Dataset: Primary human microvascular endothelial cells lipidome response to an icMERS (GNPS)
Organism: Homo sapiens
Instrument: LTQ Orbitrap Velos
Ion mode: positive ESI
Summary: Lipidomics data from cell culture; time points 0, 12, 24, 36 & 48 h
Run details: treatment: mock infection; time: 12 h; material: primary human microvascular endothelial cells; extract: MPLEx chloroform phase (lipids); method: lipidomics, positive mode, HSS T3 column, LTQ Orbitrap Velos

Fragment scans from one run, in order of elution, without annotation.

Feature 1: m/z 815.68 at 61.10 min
mass:184.0695 | rel_int:100 / mass:185.0684 | rel_int:26 / mass:186.0840 | rel_int:8 /
mass:629.6779 | rel_int:5 / mass:630.6585 | rel_int:39 / mass:797.8080 | rel_int:27

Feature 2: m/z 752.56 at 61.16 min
mass:184.0731 | rel_int:9 / mass:361.3258 | rel_int:13 / mass:364.2716 | rel_int:15 /
mass:389.3596 | rel_int:7 / mass:392.3310 | rel_int:58 / mass:414.3760 | rel_int:4 /
mass:611.5971 | rel_int:8 / mass:629.6953 | rel_int:6 / mass:709.6313 | rel_int:100 /
mass:734.6452 | rel_int:15

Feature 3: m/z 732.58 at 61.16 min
mass:184.0726 | rel_int:100 / mass:314.2761 | rel_int:8 / mass:339.2879 | rel_int:25 /
mass:340.2913 | rel_int:42 / mass:341.2942 | rel_int:25 / mass:365.2632 | rel_int:7 /
mass:367.3194 | rel_int:26 / mass:368.3227 | rel_int:47 / mass:369.3254 | rel_int:31 /
mass:591.5695 | rel_int:11

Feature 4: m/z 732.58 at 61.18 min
mass:184.1013 | rel_int:17 / mass:364.3454 | rel_int:47 / mass:365.3189 | rel_int:63 /
mass:366.3041 | rel_int:33 / mass:368.3730 | rel_int:19 / mass:392.3418 | rel_int:39 /
mass:393.3403 | rel_int:61 / mass:394.3191 | rel_int:36 / mass:591.6298 | rel_int:100 /
mass:714.6609 | rel_int:48

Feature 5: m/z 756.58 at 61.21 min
mass:339.2627 | rel_int:4 / mass:364.2620 | rel_int:11 / mass:367.3272 | rel_int:24 /
mass:390.2679 | rel_int:100 / mass:392.2741 | rel_int:9 / mass:393.2957 | rel_int:14 /
mass:394.3241 | rel_int:6 / mass:418.3052 | rel_int:22 / mass:615.5832 | rel_int:36 /
mass:738.6213 | rel_int:23

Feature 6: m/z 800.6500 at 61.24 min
mass:184.0225 | rel_int:84 / mass:185.0060 | rel_int:5 / mass:657.6410 | rel_int:8 /
mass:658.6817 | rel_int:18 / mass:659.6387 | rel_int:100

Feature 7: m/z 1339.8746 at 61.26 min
mass:632.7490 | rel_int:30 / mass:650.7411 | rel_int:22 / mass:774.7610 | rel_int:98 /
mass:956.8364 | rel_int:37 / mass:971.6603 | rel_int:30 / mass:974.7385 | rel_int:17 /
mass:1118.8218 | rel_int:100 / mass:1136.8220 | rel_int:38 / mass:1177.9218 | rel_int:41 /
mass:1322.1108 | rel_int:55

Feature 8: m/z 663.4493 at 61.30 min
mass:439.2011 | rel_int:6 / mass:495.2635 | rel_int:48 / mass:551.3263 | rel_int:94 /
mass:607.3884 | rel_int:100 / mass:663.4507 | rel_int:43

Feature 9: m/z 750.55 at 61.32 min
mass:124.9991 | rel_int:2 / mass:184.0724 | rel_int:100 / mass:185.0760 | rel_int:25 /
mass:186.0766 | rel_int:10 / mass:626.5851 | rel_int:2

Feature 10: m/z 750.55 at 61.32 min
mass:184.0717 | rel_int:100 / mass:185.0663 | rel_int:24 / mass:186.1116 | rel_int:7 /
mass:364.2321 | rel_int:6 / mass:387.3541 | rel_int:3 / mass:390.3655 | rel_int:6 /
mass:626.6783 | rel_int:19 / mass:663.6526 | rel_int:2

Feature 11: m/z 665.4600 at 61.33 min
mass:309.2758 | rel_int:3 / mass:311.2923 | rel_int:3 / mass:496.2669 | rel_int:7 /
mass:497.2699 | rel_int:9 / mass:551.3293 | rel_int:4 / mass:552.3298 | rel_int:39 /
mass:553.3328 | rel_int:89 / mass:608.3922 | rel_int:21 / mass:609.3950 | rel_int:100 /
mass:665.4577 | rel_int:36

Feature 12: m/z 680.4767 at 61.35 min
mass:311.3416 | rel_int:59 / mass:537.6093 | rel_int:9 / mass:568.3698 | rel_int:13 /
mass:619.7338 | rel_int:9 / mass:622.6863 | rel_int:14 / mass:624.5219 | rel_int:89 /
mass:644.8547 | rel_int:9 / mass:645.8361 | rel_int:30 / mass:662.6942 | rel_int:100 /
mass:663.7147 | rel_int:48

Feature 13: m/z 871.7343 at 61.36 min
mass:492.5632 | rel_int:7 / mass:685.7935 | rel_int:12 / mass:686.7170 | rel_int:71 /
mass:688.7960 | rel_int:19 / mass:689.7401 | rel_int:9 / mass:811.7763 | rel_int:10 /
mass:812.6525 | rel_int:99 / mass:813.7872 | rel_int:100 / mass:853.7535 | rel_int:29 /
mass:854.7896 | rel_int:10

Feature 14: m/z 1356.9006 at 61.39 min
mass:596.6810 | rel_int:37 / mass:704.5422 | rel_int:33 / mass:749.1951 | rel_int:57 /
mass:760.8405 | rel_int:35 / mass:775.8405 | rel_int:39 / mass:789.9922 | rel_int:100 /
mass:813.8750 | rel_int:51 / mass:1113.3348 | rel_int:50 / mass:1321.2380 | rel_int:47 /
mass:1339.0364 | rel_int:97

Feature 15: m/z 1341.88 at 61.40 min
mass:633.6866 | rel_int:36 / mass:748.6815 | rel_int:61 / mass:774.7020 | rel_int:82 /
mass:775.8678 | rel_int:34 / mass:776.5750 | rel_int:42 / mass:835.6447 | rel_int:54 /
mass:874.9044 | rel_int:40 / mass:1120.9347 | rel_int:56 / mass:1166.8363 | rel_int:32 /
mass:1324.0779 | rel_int:100

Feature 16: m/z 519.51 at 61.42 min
mass:95.0849 | rel_int:75 / mass:97.1005 | rel_int:47 / mass:109.1006 | rel_int:100 /
mass:111.1163 | rel_int:40 / mass:123.1163 | rel_int:94 / mass:137.1320 | rel_int:94 /
mass:151.1475 | rel_int:42 / mass:165.1632 | rel_int:31 / mass:179.1786 | rel_int:32 /
mass:183.1372 | rel_int:43

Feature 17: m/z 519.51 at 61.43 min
mass:323.3238 | rel_int:12 / mass:337.3268 | rel_int:15 / mass:351.3130 | rel_int:14 /
mass:365.3576 | rel_int:16 / mass:379.3672 | rel_int:17 / mass:393.3777 | rel_int:18 /
mass:407.4217 | rel_int:15 / mass:421.4308 | rel_int:14 / mass:435.4495 | rel_int:20 /
mass:501.5247 | rel_int:100

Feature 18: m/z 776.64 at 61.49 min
mass:124.9992 | rel_int:2 / mass:146.9812 | rel_int:3 / mass:184.0726 | rel_int:100 /
mass:185.0761 | rel_int:21 / mass:186.0769 | rel_int:7 / mass:652.5976 | rel_int:44

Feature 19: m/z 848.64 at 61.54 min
mass:184.0593 | rel_int:100 / mass:283.2526 | rel_int:49 / mass:311.3117 | rel_int:55 /
mass:526.3297 | rel_int:6 / mass:661.7058 | rel_int:3 / mass:663.6828 | rel_int:13 /
mass:707.7187 | rel_int:33 / mass:789.6768 | rel_int:18 / mass:830.6967 | rel_int:4 /
mass:831.7773 | rel_int:3

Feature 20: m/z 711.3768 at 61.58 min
mass:319.3164 | rel_int:21 / mass:337.3326 | rel_int:100 / mass:339.9868 | rel_int:22 /
mass:565.6469 | rel_int:6 / mass:586.6323 | rel_int:4 / mass:587.6521 | rel_int:4 /
mass:655.5193 | rel_int:8 / mass:666.4905 | rel_int:3 / mass:692.3911 | rel_int:5 /
mass:694.1281 | rel_int:82

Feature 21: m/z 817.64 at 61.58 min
mass:184.0433 | rel_int:100 / mass:185.0606 | rel_int:19 / mass:186.1213 | rel_int:7 /
mass:631.6631 | rel_int:2 / mass:632.6721 | rel_int:25 / mass:799.7872 | rel_int:9

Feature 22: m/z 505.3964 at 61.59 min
mass:137.1461 | rel_int:4 / mass:151.1497 | rel_int:7 / mass:179.2119 | rel_int:6 /
mass:235.2122 | rel_int:5 / mass:421.3410 | rel_int:5 / mass:435.4018 | rel_int:4 /
mass:449.5044 | rel_int:5 / mass:469.5268 | rel_int:5 / mass:487.4097 | rel_int:100 /
mass:488.5176 | rel_int:8

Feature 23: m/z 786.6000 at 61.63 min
mass:184.0523 | rel_int:54 / mass:309.2919 | rel_int:17 / mass:310.2883 | rel_int:15 /
mass:311.2480 | rel_int:3 / mass:601.5714 | rel_int:2 / mass:645.6651 | rel_int:100 /
mass:727.5802 | rel_int:4 / mass:768.7910 | rel_int:3

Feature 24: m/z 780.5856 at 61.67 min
mass:361.3511 | rel_int:20 / mass:389.3710 | rel_int:9 / mass:390.3432 | rel_int:2 /
mass:392.3438 | rel_int:25 / mass:420.3643 | rel_int:100 / mass:639.6220 | rel_int:4 /
mass:762.6988 | rel_int:17

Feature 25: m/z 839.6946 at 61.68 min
mass:184.0445 | rel_int:100 / mass:469.5349 | rel_int:58 / mass:470.5031 | rel_int:16 /
mass:653.6015 | rel_int:4 / mass:654.6349 | rel_int:29 / mass:656.5663 | rel_int:7 /
mass:779.6972 | rel_int:12 / mass:780.6078 | rel_int:46 / mass:781.6650 | rel_int:3 /
mass:821.7014 | rel_int:30

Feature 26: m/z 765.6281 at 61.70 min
mass:368.3352 | rel_int:100 / mass:450.3934 | rel_int:9 / mass:481.3552 | rel_int:82 /
mass:568.4883 | rel_int:34 / mass:580.5645 | rel_int:45 / mass:667.6198 | rel_int:9 /
mass:690.5722 | rel_int:67 / mass:691.5394 | rel_int:10 / mass:709.6123 | rel_int:9 /
mass:747.7386 | rel_int:17

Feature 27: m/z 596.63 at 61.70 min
mass:268.2988 | rel_int:3 / mass:296.3299 | rel_int:5 / mass:312.3247 | rel_int:6 /
mass:324.3612 | rel_int:5 / mass:340.3558 | rel_int:4 / mass:368.3869 | rel_int:2 /
mass:560.6108 | rel_int:2 / mass:577.6082 | rel_int:2 / mass:578.6213 | rel_int:13 /
mass:596.6304 | rel_int:100

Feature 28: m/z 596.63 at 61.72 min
mass:550.7383 | rel_int:10 / mass:560.7075 | rel_int:10 / mass:578.1061 | rel_int:8 /
mass:578.7898 | rel_int:100 / mass:579.7509 | rel_int:49

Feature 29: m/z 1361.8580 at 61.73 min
mass:388.1196 | rel_int:1 / mass:730.2343 | rel_int:1 / mass:996.7267 | rel_int:14 /
mass:997.7304 | rel_int:4 / mass:1158.7794 | rel_int:6 / mass:1159.7805 | rel_int:2 /
mass:1361.8568 | rel_int:100

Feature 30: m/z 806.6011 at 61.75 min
mass:91.0535 | rel_int:15 / mass:95.0848 | rel_int:15 / mass:105.0692 | rel_int:14 /
mass:119.0849 | rel_int:18 / mass:203.1786 | rel_int:20 / mass:348.3610 | rel_int:22 /
mass:361.2719 | rel_int:100 / mass:387.2873 | rel_int:18 / mass:415.3187 | rel_int:38 /
mass:446.3374 | rel_int:46
